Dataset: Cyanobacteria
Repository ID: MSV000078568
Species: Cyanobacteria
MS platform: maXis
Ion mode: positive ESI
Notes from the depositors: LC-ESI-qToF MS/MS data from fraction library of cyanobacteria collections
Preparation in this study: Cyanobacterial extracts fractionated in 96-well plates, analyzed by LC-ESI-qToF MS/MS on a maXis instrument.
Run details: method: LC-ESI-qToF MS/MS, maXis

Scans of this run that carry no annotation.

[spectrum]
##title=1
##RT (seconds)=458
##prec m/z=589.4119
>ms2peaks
(107.084, 9)
(133.108, 11)
(165.101, 9)
(226.951, 14)
(261.221, 18)
(263.124, 13)
(285.242, 12)
(297.165, 9)
(304.880, 11)
(306.286, 11)
(313.274, 100)
(314.278, 25)
(335.258, 45)
(336.257, 11)
(337.690, 10)
(340.171, 10)
(377.822, 11)
(436.667, 9)
(445.021, 10)
(466.397, 10)
(498.287, 11)
(520.683, 10)
(544.829, 10)
(570.772, 10)
(573.490, 20)
(574.489, 16)
(585.807, 10)
(586.559, 10)

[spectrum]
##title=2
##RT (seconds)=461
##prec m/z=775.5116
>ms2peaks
(103.040, 36)
(145.047, 41)
(158.963, 66)
(226.947, 72)
(244.088, 49)
(295.152, 48)
(297.170, 36)
(313.281, 69)
(368.266, 37)
(394.188, 41)
(497.312, 100)
(517.391, 49)
(519.294, 35)
(534.421, 40)
(551.388, 52)
(574.488, 35)
(603.235, 40)
(636.520, 36)
(663.768, 44)
(687.249, 39)
(691.624, 43)
(695.673, 38)
(699.235, 44)
(700.261, 40)
(734.167, 40)
(734.863, 35)
(750.878, 36)
(773.435, 35)

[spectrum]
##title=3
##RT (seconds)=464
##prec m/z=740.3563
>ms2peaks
(125.136, 20)
(208.136, 21)
(223.105, 21)
(255.163, 45)
(257.164, 21)
(276.918, 22)
(313.271, 39)
(401.130, 21)
(402.395, 24)
(454.218, 20)
(486.104, 21)
(493.389, 50)
(494.381, 26)
(515.394, 21)
(545.237, 23)
(546.263, 26)
(563.657, 24)
(575.441, 23)
(580.781, 20)
(591.569, 21)
(593.306, 100)
(602.663, 21)
(624.171, 21)
(640.327, 20)
(661.779, 24)
(675.863, 21)
(694.122, 21)
(736.518, 41)

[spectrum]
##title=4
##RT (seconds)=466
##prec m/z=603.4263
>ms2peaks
(148.930, 60)
(158.960, 56)
(177.105, 57)
(186.123, 78)
(270.968, 58)
(301.221, 61)
(307.154, 60)
(369.026, 57)
(414.297, 64)
(418.875, 57)
(454.833, 61)
(457.265, 69)
(465.074, 57)
(466.866, 58)
(514.669, 57)
(520.561, 78)
(523.333, 67)
(527.203, 81)
(527.258, 69)
(527.308, 64)
(561.750, 65)
(580.218, 68)
(582.470, 57)
(587.442, 58)
(588.388, 58)
(593.371, 67)
(599.379, 86)
(600.494, 100)

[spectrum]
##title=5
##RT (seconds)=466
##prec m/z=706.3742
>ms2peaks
(97.031, 27)
(158.965, 26)
(169.123, 24)
(240.114, 23)
(266.972, 27)
(368.931, 26)
(466.208, 23)
(478.272, 24)
(481.387, 25)
(487.233, 22)
(501.265, 22)
(505.257, 23)
(522.274, 22)
(526.262, 23)
(529.259, 31)
(538.363, 24)
(546.265, 32)
(547.267, 78)
(548.273, 36)
(554.813, 26)
(560.260, 24)
(569.828, 26)
(573.265, 27)
(593.307, 100)
(594.316, 47)
(609.362, 26)
(619.296, 52)
(668.834, 30)

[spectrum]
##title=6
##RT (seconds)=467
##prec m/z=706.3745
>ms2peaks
(226.950, 100)
(294.931, 27)
(321.252, 36)
(386.301, 30)
(430.907, 43)
(485.245, 28)
(502.830, 30)
(505.248, 41)
(507.268, 29)
(546.263, 38)
(547.269, 27)
(566.184, 28)
(573.250, 59)
(593.260, 28)
(593.317, 51)
(594.109, 34)
(594.307, 32)
(595.308, 34)
(607.266, 27)
(620.301, 31)
(640.705, 33)
(642.177, 32)
(648.751, 31)
(682.810, 33)
(694.999, 28)
(703.114, 34)
(704.402, 32)
(704.449, 31)

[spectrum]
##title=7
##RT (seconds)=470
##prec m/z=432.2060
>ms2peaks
(158.960, 15)
(159.086, 13)
(193.060, 16)
(216.050, 21)
(217.052, 14)
(222.959, 13)
(226.952, 100)
(245.087, 14)
(258.120, 13)
(282.902, 13)
(286.998, 12)
(288.927, 13)
(295.189, 12)
(298.863, 13)
(302.148, 22)
(314.153, 25)
(315.159, 14)
(345.082, 13)
(370.217, 75)
(371.225, 33)
(372.219, 14)
(381.694, 15)
(389.885, 13)
(396.753, 15)
(414.285, 13)
(421.720, 15)
(430.256, 13)
(430.383, 39)

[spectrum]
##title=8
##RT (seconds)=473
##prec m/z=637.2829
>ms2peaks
(158.965, 16)
(172.095, 14)
(226.953, 22)
(297.990, 13)
(365.236, 16)
(377.259, 16)
(437.200, 18)
(445.203, 16)
(461.286, 16)
(462.263, 16)
(465.234, 15)
(492.246, 16)
(493.227, 14)
(513.239, 16)
(532.845, 14)
(533.243, 16)
(534.266, 16)
(534.381, 15)
(547.263, 32)
(548.267, 19)
(561.248, 100)
(562.255, 58)
(563.265, 40)
(564.261, 17)
(566.254, 17)
(633.409, 17)
(633.446, 17)
(634.433, 24)

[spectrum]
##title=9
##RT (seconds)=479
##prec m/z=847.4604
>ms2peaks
(135.078, 21)
(226.953, 19)
(273.186, 29)
(313.272, 84)
(314.278, 21)
(317.209, 14)
(363.214, 18)
(365.233, 39)
(467.370, 26)
(468.372, 18)
(539.293, 20)
(563.423, 15)
(583.425, 16)
(585.449, 18)
(589.224, 15)
(601.449, 17)
(603.458, 100)
(604.470, 24)
(605.468, 37)
(619.452, 25)
(621.477, 23)
(622.476, 32)
(775.524, 17)
(808.000, 24)
(812.569, 14)
(829.471, 18)
(833.466, 26)
(845.462, 38)

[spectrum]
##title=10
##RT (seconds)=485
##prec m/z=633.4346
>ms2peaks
(158.966, 29)
(214.153, 23)
(226.949, 100)
(249.039, 19)
(303.190, 20)
(313.931, 22)
(337.661, 21)
(373.214, 21)
(411.216, 20)
(461.194, 23)
(468.964, 21)
(482.220, 19)
(485.219, 25)
(491.280, 26)
(500.174, 21)
(522.985, 22)
(543.321, 28)
(546.895, 26)
(547.356, 20)
(552.186, 36)
(555.217, 20)
(565.730, 28)
(568.043, 21)
(580.497, 23)
(586.806, 21)
(599.356, 22)
(625.795, 19)
(631.493, 39)

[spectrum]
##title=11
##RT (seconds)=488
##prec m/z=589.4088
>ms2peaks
(135.051, 8)
(143.112, 8)
(165.135, 8)
(183.113, 8)
(193.162, 7)
(226.956, 7)
(261.222, 17)
(262.252, 7)
(266.937, 8)
(296.103, 8)
(313.275, 100)
(314.277, 11)
(315.286, 9)
(328.254, 8)
(331.102, 9)
(335.261, 76)
(336.267, 13)
(400.123, 8)
(415.270, 8)
(434.860, 7)
(455.802, 9)
(462.019, 9)
(497.303, 8)
(523.172, 8)
(527.730, 8)
(568.536, 8)
(573.488, 37)
(574.491, 18)

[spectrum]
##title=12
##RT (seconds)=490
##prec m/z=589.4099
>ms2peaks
(115.927, 13)
(151.151, 13)
(161.131, 12)
(239.240, 14)
(261.219, 59)
(313.273, 67)
(314.274, 25)
(318.213, 12)
(327.804, 14)
(331.305, 14)
(335.260, 100)
(336.259, 27)
(336.309, 16)
(350.968, 14)
(370.175, 13)
(370.309, 12)
(435.338, 13)
(445.354, 13)
(462.156, 13)
(466.295, 12)
(478.747, 14)
(485.706, 13)
(502.269, 15)
(513.126, 16)
(525.783, 13)
(526.834, 15)
(573.485, 53)
(574.488, 29)

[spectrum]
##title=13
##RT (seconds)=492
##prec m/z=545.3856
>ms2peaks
(164.994, 38)
(183.108, 41)
(209.129, 40)
(211.027, 45)
(219.180, 47)
(241.233, 34)
(284.287, 34)
(305.143, 36)
(327.076, 33)
(340.825, 35)
(344.905, 41)
(353.269, 42)
(446.291, 36)
(461.199, 35)
(474.398, 41)
(491.289, 37)
(507.494, 100)
(508.359, 38)
(511.514, 52)
(517.999, 33)
(525.517, 26)
(542.292, 41)
(542.394, 36)
(542.445, 33)

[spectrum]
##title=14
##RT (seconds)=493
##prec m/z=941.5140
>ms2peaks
(125.913, 45)
(347.093, 95)
(363.089, 56)
(463.139, 64)
(519.359, 56)
(527.279, 61)
(529.300, 89)
(530.319, 56)
(548.265, 49)
(557.305, 53)
(577.208, 52)
(605.250, 54)
(619.434, 53)
(627.285, 62)
(631.332, 94)
(632.330, 72)
(633.263, 47)
(703.347, 100)
(717.377, 61)
(745.388, 47)
(759.404, 49)
(773.429, 56)
(813.479, 56)
(814.463, 55)
(815.471, 47)
(834.721, 49)
(923.532, 83)
(924.540, 83)

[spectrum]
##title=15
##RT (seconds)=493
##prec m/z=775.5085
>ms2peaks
(141.093, 17)
(221.236, 15)
(223.004, 15)
(226.945, 23)
(285.261, 13)
(313.271, 27)
(314.284, 17)
(353.264, 15)
(390.861, 16)
(427.199, 14)
(465.711, 18)
(477.181, 15)
(497.308, 100)
(498.314, 29)
(505.871, 15)
(519.292, 34)
(525.405, 15)
(547.450, 15)
(595.348, 15)
(602.440, 17)
(635.302, 15)
(655.931, 15)
(656.502, 14)
(684.795, 17)
(703.543, 14)
(713.105, 15)
(772.455, 14)
(773.405, 14)

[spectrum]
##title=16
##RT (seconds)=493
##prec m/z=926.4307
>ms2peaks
(207.130, 6)
(242.995, 6)
(285.260, 7)
(286.978, 8)
(291.083, 7)
(329.025, 8)
(401.046, 9)
(470.444, 8)
(583.245, 21)
(585.183, 9)
(655.259, 10)
(677.988, 17)
(697.318, 11)
(767.357, 7)
(768.366, 9)
(771.069, 7)
(789.991, 11)
(822.401, 7)
(861.399, 9)
(879.394, 7)
(880.444, 7)
(891.453, 14)
(892.443, 9)
(922.009, 100)
(922.130, 11)
(923.005, 54)
(923.842, 7)
(924.021, 17)

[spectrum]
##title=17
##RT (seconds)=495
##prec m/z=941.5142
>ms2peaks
(263.120, 20)
(347.093, 89)
(359.086, 20)
(363.088, 48)
(393.083, 20)
(395.234, 31)
(449.459, 22)
(463.143, 43)
(477.154, 35)
(479.126, 25)
(533.218, 29)
(619.249, 21)
(631.332, 50)
(632.330, 33)
(647.276, 21)
(681.409, 24)
(703.353, 100)
(759.409, 28)
(813.469, 23)
(814.464, 22)
(844.455, 22)
(846.442, 23)
(853.496, 28)
(855.461, 28)
(895.488, 65)
(896.497, 45)
(923.533, 30)
(939.596, 25)

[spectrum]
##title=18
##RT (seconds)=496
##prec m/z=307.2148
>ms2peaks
(135.056, 27)
(157.031, 31)
(175.152, 19)
(197.027, 31)
(211.163, 32)
(228.149, 28)
(238.292, 26)
(240.133, 24)
(253.913, 26)
(254.103, 27)
(265.219, 27)
(267.217, 31)
(268.314, 44)
(279.185, 32)
(287.231, 26)
(304.290, 33)
(305.162, 100)
(305.212, 32)
(305.244, 53)

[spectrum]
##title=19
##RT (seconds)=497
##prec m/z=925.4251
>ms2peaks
(583.251, 5)
(767.360, 4)
(891.452, 5)
(922.009, 100)
(923.012, 35)

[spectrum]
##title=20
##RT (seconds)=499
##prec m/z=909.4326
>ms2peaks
(226.948, 76)
(270.985, 85)
(298.103, 36)
(330.997, 48)
(353.258, 53)
(534.445, 36)
(576.180, 38)
(583.258, 46)
(634.877, 36)
(642.865, 36)
(775.528, 45)
(776.527, 81)
(781.373, 36)
(788.640, 39)
(798.334, 37)
(807.391, 43)
(821.424, 37)
(823.388, 35)
(837.461, 39)
(863.423, 46)
(864.426, 43)
(891.443, 36)
(893.453, 47)
(905.564, 51)
(907.448, 100)
(907.534, 36)
(907.597, 42)
(907.660, 41)

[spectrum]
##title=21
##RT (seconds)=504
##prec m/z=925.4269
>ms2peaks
(583.252, 7)
(767.363, 6)
(781.367, 4)
(922.012, 100)
(923.015, 42)

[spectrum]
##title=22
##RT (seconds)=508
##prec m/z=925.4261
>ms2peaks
(270.983, 5)
(565.970, 6)
(583.247, 11)
(678.967, 4)
(767.365, 7)
(768.348, 5)
(789.995, 8)
(796.388, 6)
(807.394, 6)
(891.440, 6)
(908.413, 4)
(922.010, 100)
(923.012, 40)
(923.515, 9)
(923.539, 5)

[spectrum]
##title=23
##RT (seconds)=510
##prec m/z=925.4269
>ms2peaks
(270.991, 4)
(387.041, 4)
(453.947, 6)
(583.253, 6)
(626.751, 6)
(631.329, 5)
(677.979, 8)
(683.306, 4)
(767.350, 6)
(768.372, 4)
(781.378, 4)
(789.981, 8)
(790.970, 4)
(795.385, 5)
(892.441, 6)
(921.585, 5)
(922.009, 100)
(923.015, 31)
(923.420, 4)
(923.520, 9)

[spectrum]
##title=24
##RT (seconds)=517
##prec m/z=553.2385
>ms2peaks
(210.063, 48)
(220.937, 33)
(252.269, 41)
(260.052, 37)
(304.912, 33)
(347.105, 33)
(359.175, 39)
(373.353, 36)
(399.797, 44)
(408.214, 36)
(418.878, 40)
(441.296, 42)
(463.437, 34)
(472.994, 36)
(486.876, 34)
(489.041, 43)
(490.773, 37)
(506.816, 37)
(509.311, 35)
(510.985, 40)
(525.483, 38)
(527.988, 73)
(530.069, 46)
(536.525, 63)
(537.828, 38)
(539.519, 38)
(540.491, 44)
(551.264, 100)

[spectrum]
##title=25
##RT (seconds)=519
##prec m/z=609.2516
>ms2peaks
(136.115, 26)
(396.215, 22)
(434.192, 22)
(443.214, 21)
(457.227, 24)
(476.215, 22)
(485.230, 64)
(491.227, 22)
(503.202, 25)
(508.569, 23)
(510.241, 26)
(515.243, 34)
(521.263, 40)
(522.256, 41)
(531.242, 100)
(533.231, 31)
(533.263, 22)
(542.445, 23)
(542.835, 25)
(550.251, 45)
(559.236, 52)
(560.238, 27)
(563.273, 22)
(574.962, 24)
(577.242, 39)
(588.872, 28)
(591.260, 42)
(592.264, 30)

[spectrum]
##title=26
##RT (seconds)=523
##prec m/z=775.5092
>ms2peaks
(145.049, 21)
(185.052, 20)
(226.955, 29)
(285.243, 18)
(313.274, 30)
(314.279, 34)
(335.257, 18)
(371.267, 21)
(430.909, 29)
(475.325, 21)
(475.355, 23)
(497.187, 23)
(497.308, 100)
(498.311, 38)
(519.300, 54)
(520.297, 23)
(522.579, 18)
(539.308, 19)
(556.865, 20)
(598.523, 18)
(656.262, 19)
(663.497, 18)
(675.813, 20)
(708.207, 20)
(731.582, 22)
(751.807, 25)
(772.999, 20)
(773.419, 29)

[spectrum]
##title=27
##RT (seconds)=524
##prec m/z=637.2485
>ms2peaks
(430.923, 17)
(431.910, 22)
(446.245, 16)
(461.232, 20)
(461.665, 16)
(477.226, 22)
(478.232, 29)
(479.806, 19)
(491.206, 69)
(492.206, 42)
(493.216, 46)
(501.221, 30)
(502.228, 31)
(503.228, 24)
(504.216, 31)
(507.004, 19)
(507.358, 18)
(524.250, 21)
(536.243, 100)
(537.237, 51)
(538.247, 24)
(540.097, 23)
(545.219, 23)
(563.222, 31)
(565.271, 20)
(580.670, 19)
(635.438, 20)
(635.547, 19)

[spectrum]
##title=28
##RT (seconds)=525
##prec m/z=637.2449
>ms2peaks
(226.950, 37)
(362.927, 28)
(429.270, 13)
(435.309, 13)
(447.219, 27)
(477.225, 42)
(478.242, 33)
(490.242, 13)
(491.208, 100)
(492.212, 62)
(492.252, 36)
(493.216, 22)
(501.223, 22)
(502.235, 19)
(503.252, 17)
(519.245, 18)
(536.246, 99)
(536.320, 18)
(537.244, 56)
(538.243, 25)
(563.223, 16)
(564.227, 26)
(565.285, 20)
(573.641, 13)
(578.222, 14)
(606.389, 13)
(609.275, 16)
(620.350, 14)

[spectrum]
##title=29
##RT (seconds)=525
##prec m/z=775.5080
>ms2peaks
(115.037, 42)
(147.116, 31)
(158.965, 35)
(182.102, 29)
(189.057, 29)
(203.065, 34)
(243.076, 28)
(243.101, 29)
(261.215, 35)
(315.280, 29)
(353.262, 29)
(357.242, 37)
(497.303, 100)
(498.316, 82)
(499.316, 38)
(519.297, 90)
(520.287, 34)
(539.690, 29)
(593.450, 32)
(603.662, 28)
(611.827, 28)
(612.448, 33)
(677.330, 30)
(699.226, 40)
(722.903, 28)
(740.281, 29)
(764.946, 31)
(772.241, 32)

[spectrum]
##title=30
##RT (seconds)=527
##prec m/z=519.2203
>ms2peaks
(111.044, 72)
(158.960, 74)
(177.108, 95)
(179.007, 77)
(194.995, 72)
(232.132, 84)
(233.180, 62)
(270.314, 61)
(271.313, 77)
(288.930, 57)
(301.329, 85)
(316.104, 70)
(322.249, 62)
(322.939, 59)
(382.831, 69)
(398.365, 62)
(399.379, 69)
(469.266, 69)
(472.795, 75)
(475.035, 66)
(481.312, 90)
(498.502, 66)
(503.300, 59)
(503.912, 67)
(516.342, 100)
(516.704, 70)
(517.084, 72)
(517.384, 70)

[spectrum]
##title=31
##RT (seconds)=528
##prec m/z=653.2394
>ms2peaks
(173.128, 29)
(205.997, 29)
(225.759, 33)
(226.949, 57)
(234.735, 36)
(263.908, 29)
(404.711, 29)
(447.903, 30)
(463.201, 31)
(475.200, 40)
(492.264, 29)
(508.251, 36)
(535.227, 42)
(544.273, 29)
(552.235, 100)
(553.234, 41)
(553.253, 83)
(566.292, 28)
(567.279, 48)
(579.207, 48)
(579.244, 34)
(579.299, 34)
(580.229, 37)
(598.036, 37)
(621.257, 28)
(634.592, 29)
(650.731, 30)
(651.422, 45)

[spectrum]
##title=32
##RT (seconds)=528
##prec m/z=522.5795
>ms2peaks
(104.979, 48)
(133.005, 47)
(149.044, 41)
(270.310, 51)
(272.011, 43)
(331.171, 48)
(376.196, 69)
(409.700, 59)
(418.298, 41)
(435.222, 55)
(499.027, 49)
(503.219, 45)
(508.000, 100)
(509.522, 59)
(519.343, 36)
(519.857, 50)
(520.330, 48)

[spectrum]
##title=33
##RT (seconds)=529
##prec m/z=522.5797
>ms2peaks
(95.090, 56)
(229.933, 46)
(231.114, 49)
(252.073, 48)
(303.295, 55)
(310.068, 54)
(316.876, 48)
(335.157, 48)
(338.745, 54)
(339.152, 62)
(361.896, 48)
(396.255, 47)
(397.706, 48)
(430.047, 57)
(440.315, 53)
(480.485, 100)
(498.262, 66)
(498.486, 47)
(505.732, 47)
(507.505, 97)
(511.897, 62)
(519.305, 66)
(519.348, 82)
(519.836, 47)
(520.293, 48)
(520.345, 49)
(520.573, 68)
(520.875, 53)

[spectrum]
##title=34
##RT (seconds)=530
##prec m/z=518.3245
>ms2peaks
(111.040, 28)
(136.906, 31)
(144.073, 33)
(158.960, 30)
(196.011, 28)
(245.075, 30)
(267.800, 31)
(333.159, 31)
(410.188, 34)
(431.431, 42)
(440.353, 33)
(452.202, 43)
(471.255, 30)
(475.908, 34)
(480.195, 43)
(498.501, 37)
(501.302, 35)
(515.380, 73)
(515.871, 32)
(516.355, 40)
(516.391, 100)

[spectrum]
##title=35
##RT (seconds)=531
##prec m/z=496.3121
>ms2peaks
(158.963, 8)
(226.952, 18)
(294.940, 5)
(344.758, 4)
(362.925, 9)
(409.176, 4)
(430.909, 5)
(438.275, 5)
(487.261, 5)
(494.564, 100)

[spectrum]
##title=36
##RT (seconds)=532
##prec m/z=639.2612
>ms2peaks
(281.131, 4)
(451.213, 7)
(452.219, 5)
(465.229, 9)
(466.232, 15)
(467.234, 6)
(491.202, 5)
(492.222, 8)
(493.257, 10)
(494.257, 6)
(503.245, 8)
(504.246, 5)
(505.241, 4)
(509.225, 4)
(521.253, 14)
(523.232, 6)
(537.249, 7)
(538.254, 18)
(539.262, 10)
(547.233, 9)
(548.240, 6)
(549.209, 8)
(549.242, 7)
(550.216, 5)
(565.244, 16)
(566.246, 10)
(621.275, 6)
(637.266, 100)

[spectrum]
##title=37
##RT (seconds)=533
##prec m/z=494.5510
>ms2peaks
(153.056, 100)
(166.090, 68)
(199.032, 68)
(203.176, 55)
(211.062, 67)
(222.119, 65)
(250.074, 71)
(269.101, 56)
(270.317, 55)
(288.924, 82)
(315.846, 73)
(339.100, 61)
(405.181, 52)
(424.229, 62)
(464.384, 62)

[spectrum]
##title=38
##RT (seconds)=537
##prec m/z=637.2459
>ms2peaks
(212.211, 32)
(221.073, 29)
(226.955, 48)
(231.163, 29)
(235.126, 29)
(273.185, 34)
(325.128, 31)
(362.931, 100)
(373.262, 36)
(409.265, 29)
(430.912, 63)
(431.923, 31)
(452.222, 30)
(465.241, 44)
(467.232, 44)
(503.230, 31)
(521.258, 43)
(536.225, 33)
(537.284, 31)
(538.258, 35)
(547.233, 76)
(565.249, 41)
(585.158, 32)
(590.041, 31)
(596.236, 34)
(634.489, 36)
(634.850, 30)
(635.402, 49)

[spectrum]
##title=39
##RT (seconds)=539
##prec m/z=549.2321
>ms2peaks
(193.007, 26)
(249.055, 24)
(262.120, 23)
(284.314, 35)
(353.976, 26)
(362.919, 22)
(382.142, 27)
(410.792, 34)
(434.255, 27)
(445.400, 28)
(447.204, 26)
(456.691, 31)
(461.205, 31)
(467.232, 25)
(475.228, 32)
(476.213, 28)
(477.215, 25)
(479.225, 22)
(486.584, 25)
(491.214, 22)
(503.255, 23)
(520.209, 38)
(521.252, 100)
(522.243, 29)
(546.388, 26)
(546.490, 24)
(546.816, 22)
(547.373, 35)

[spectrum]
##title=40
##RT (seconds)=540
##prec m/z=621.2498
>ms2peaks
(58.915, 38)
(84.116, 52)
(205.872, 45)
(220.927, 38)
(237.148, 45)
(279.056, 39)
(310.110, 42)
(340.348, 38)
(474.216, 41)
(491.195, 44)
(493.228, 40)
(494.223, 40)
(498.222, 58)
(511.298, 46)
(520.226, 38)
(547.237, 77)
(548.240, 65)
(549.247, 100)
(549.300, 40)
(551.255, 61)
(553.245, 43)
(557.212, 40)
(559.233, 67)
(593.237, 48)
(617.415, 59)
(617.463, 44)
(618.422, 61)
(619.429, 53)

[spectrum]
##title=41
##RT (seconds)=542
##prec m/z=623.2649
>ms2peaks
(158.967, 12)
(226.952, 11)
(256.116, 7)
(336.189, 7)
(340.362, 7)
(431.856, 8)
(475.206, 7)
(476.219, 9)
(478.229, 8)
(504.246, 12)
(515.247, 7)
(516.241, 8)
(531.237, 19)
(531.807, 7)
(532.238, 8)
(533.256, 10)
(549.244, 18)
(550.257, 14)
(551.264, 10)
(552.268, 9)
(559.236, 15)
(561.249, 8)
(578.242, 9)
(605.273, 11)
(619.446, 7)
(620.432, 7)
(621.268, 100)
(621.375, 9)

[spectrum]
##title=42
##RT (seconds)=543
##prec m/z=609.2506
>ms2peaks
(110.925, 30)
(129.091, 38)
(308.132, 28)
(337.267, 27)
(435.218, 28)
(437.230, 29)
(463.215, 57)
(464.212, 31)
(477.236, 83)
(482.824, 31)
(492.247, 27)
(494.276, 31)
(517.207, 27)
(523.313, 34)
(533.249, 52)
(535.267, 27)
(536.243, 54)
(537.235, 52)
(550.061, 31)
(550.251, 100)
(550.927, 31)
(551.258, 77)
(552.251, 29)
(568.342, 31)
(592.263, 27)
(593.455, 31)
(607.257, 29)
(607.424, 27)

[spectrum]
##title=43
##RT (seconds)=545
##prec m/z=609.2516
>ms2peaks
(310.161, 7)
(382.138, 7)
(435.225, 7)
(449.230, 6)
(450.243, 17)
(463.210, 24)
(477.225, 31)
(478.236, 43)
(479.240, 6)
(504.246, 10)
(507.237, 6)
(521.222, 8)
(531.246, 7)
(532.244, 7)
(533.253, 9)
(534.271, 6)
(535.238, 16)
(536.236, 11)
(537.247, 7)
(538.443, 8)
(549.249, 7)
(550.256, 100)
(551.262, 32)
(565.273, 6)
(577.351, 8)
(591.260, 6)
(607.255, 6)
(607.483, 6)

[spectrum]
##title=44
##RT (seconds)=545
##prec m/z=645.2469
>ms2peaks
(137.093, 14)
(164.068, 11)
(266.057, 12)
(290.744, 13)
(387.159, 13)
(390.223, 13)
(462.110, 11)
(477.263, 11)
(483.844, 11)
(484.304, 13)
(492.278, 11)
(496.219, 12)
(511.247, 21)
(526.245, 12)
(531.780, 12)
(537.228, 100)
(538.231, 55)
(555.243, 15)
(570.199, 15)
(571.225, 12)
(572.240, 14)
(573.421, 18)
(581.218, 37)
(583.302, 12)
(627.251, 20)
(627.296, 11)
(642.496, 19)
(642.860, 12)

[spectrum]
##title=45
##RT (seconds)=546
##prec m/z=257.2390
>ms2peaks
(49.898, 26)
(50.939, 29)
(82.970, 37)
(91.056, 34)
(101.952, 29)
(103.076, 45)
(107.964, 26)
(116.084, 27)
(117.091, 62)
(121.100, 26)
(134.941, 36)
(139.123, 26)
(140.118, 50)
(153.125, 43)
(159.136, 30)
(173.153, 100)
(177.071, 32)
(178.191, 32)
(178.989, 32)
(189.169, 29)
(194.132, 34)
(197.220, 28)
(198.140, 27)
(200.932, 27)
(209.149, 30)
(218.003, 27)
(221.133, 27)
(224.079, 27)

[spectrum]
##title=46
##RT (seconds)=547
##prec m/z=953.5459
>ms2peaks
(226.961, 36)
(265.067, 34)
(298.052, 43)
(301.180, 50)
(307.246, 35)
(312.994, 34)
(389.025, 42)
(401.044, 34)
(430.915, 71)
(450.819, 35)
(523.586, 40)
(558.190, 35)
(575.415, 34)
(578.265, 37)
(584.259, 42)
(658.115, 33)
(659.345, 100)
(677.273, 34)
(683.311, 38)
(697.344, 65)
(698.773, 36)
(791.504, 43)
(792.552, 61)
(794.402, 39)
(817.741, 34)
(854.384, 46)
(864.672, 52)
(867.409, 34)

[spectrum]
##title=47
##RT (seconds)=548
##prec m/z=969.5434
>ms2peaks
(226.950, 59)
(283.036, 34)
(347.094, 51)
(348.094, 45)
(363.087, 94)
(441.297, 46)
(497.298, 39)
(535.150, 36)
(539.977, 35)
(547.230, 46)
(553.251, 37)
(591.224, 53)
(659.359, 94)
(660.370, 41)
(661.364, 36)
(695.312, 40)
(701.366, 39)
(702.853, 48)
(731.385, 100)
(745.381, 45)
(770.863, 35)
(787.438, 34)
(801.461, 39)
(823.249, 40)
(831.463, 59)
(951.561, 75)
(952.557, 50)
(967.779, 35)

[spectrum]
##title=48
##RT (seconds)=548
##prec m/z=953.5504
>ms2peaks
(159.119, 34)
(221.180, 32)
(226.948, 35)
(251.088, 30)
(286.982, 38)
(311.218, 34)
(313.274, 30)
(314.284, 31)
(326.900, 28)
(373.264, 33)
(431.211, 31)
(437.167, 35)
(484.777, 45)
(588.848, 34)
(591.507, 32)
(611.288, 34)
(617.260, 34)
(641.402, 33)
(659.353, 100)
(792.522, 31)
(795.378, 31)
(820.475, 30)
(863.355, 32)
(886.493, 34)
(891.996, 30)
(903.697, 36)
(950.439, 42)
(951.501, 33)

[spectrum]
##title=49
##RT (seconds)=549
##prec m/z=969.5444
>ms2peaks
(347.094, 30)
(362.924, 32)
(363.089, 100)
(405.137, 32)
(423.268, 36)
(463.145, 45)
(477.162, 42)
(533.214, 44)
(547.231, 42)
(555.312, 30)
(659.367, 70)
(663.441, 38)
(731.380, 43)
(732.382, 99)
(745.404, 30)
(746.400, 40)
(773.415, 40)
(787.448, 44)
(801.458, 51)
(802.466, 46)
(841.490, 82)
(842.495, 51)
(843.489, 33)
(871.489, 30)
(874.492, 32)
(951.556, 68)
(952.559, 48)
(967.701, 39)

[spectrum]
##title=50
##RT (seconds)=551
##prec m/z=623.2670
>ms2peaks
(421.236, 16)
(459.215, 18)
(460.214, 19)
(476.222, 37)
(477.225, 21)
(485.233, 32)
(486.210, 27)
(486.249, 20)
(504.250, 22)
(513.235, 17)
(515.243, 24)
(516.251, 19)
(521.216, 19)
(521.252, 36)
(522.257, 18)
(522.606, 18)
(531.237, 100)
(532.240, 32)
(533.255, 31)
(549.243, 33)
(550.253, 74)
(551.259, 63)
(552.266, 31)
(559.231, 52)
(577.239, 22)
(605.273, 85)
(606.278, 53)
(621.273, 29)

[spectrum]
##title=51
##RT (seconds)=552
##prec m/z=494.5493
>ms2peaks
(156.140, 35)
(158.997, 39)
(168.129, 45)
(183.065, 38)
(195.009, 38)
(211.062, 36)
(226.953, 100)
(235.167, 47)
(269.083, 38)
(279.046, 43)
(288.924, 53)
(303.843, 55)
(313.274, 55)
(331.142, 36)
(338.167, 40)
(340.205, 45)
(347.161, 38)
(356.911, 41)
(358.673, 36)
(362.918, 37)
(367.175, 52)
(375.213, 39)
(381.030, 42)
(395.407, 37)
(403.247, 42)
(424.718, 55)
(444.235, 84)
(464.242, 36)
